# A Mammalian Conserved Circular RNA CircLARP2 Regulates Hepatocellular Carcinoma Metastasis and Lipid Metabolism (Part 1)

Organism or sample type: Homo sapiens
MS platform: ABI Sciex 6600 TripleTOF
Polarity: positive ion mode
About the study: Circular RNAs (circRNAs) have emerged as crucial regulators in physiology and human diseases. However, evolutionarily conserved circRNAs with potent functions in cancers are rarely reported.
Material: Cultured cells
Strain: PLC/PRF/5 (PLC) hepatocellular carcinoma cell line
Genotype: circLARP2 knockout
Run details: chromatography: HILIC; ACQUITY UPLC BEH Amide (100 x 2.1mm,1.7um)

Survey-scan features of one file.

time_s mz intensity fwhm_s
984 994.7825 3.0e6 4
984 686.5209 2.9e6 5
984 205.0852 2.8e6 6
984 407.3661 2.8e6 5
984 259.2413 2.7e6 6
984 478.4478 2.6e6 4
984 341.3195 2.6e6 7
984 313.2882 2.5e6 4
984 1496.0404 2.4e6 16
984 453.2989 2.4e6 6
984 968.7686 2.4e6 4
984 906.7310 2.3e6 3
984 339.3038 2.2e6 6
984 793.6109 2.0e6 4
984 223.0957 2.0e6 6
984 799.6366 2.0e6 7
984 711.5328 2.0e6 4
984 209.0802 2.0e6 7
984 449.4132 1.9e6 6
984 611.5542 1.9e6 7
984 794.6152 1.8e6 4
985 907.7263 2.3e7 8
985 758.7361 4.3e6 6
985 950.7958 3.9e6 7
985 217.1945 3.0e6 6
985 776.7470 2.7e6 9
985 427.2831 2.6e6 6
985 439.2832 2.5e6 6
985 533.5066 2.4e6 6
985 964.8091 2.3e6 6
985 245.2257 2.3e6 7
985 421.3819 2.0e6 5
985 231.1010 4.7e6 6
985 1202.3324 4.2e6 5
985 219.1010 3.7e6 6
985 679.6157 2.8e6 4
985 606.6532 2.6e6 5
985 802.7624 2.1e6 9
985 653.6005 2.1e6 5
985 271.2413 2.0e6 5
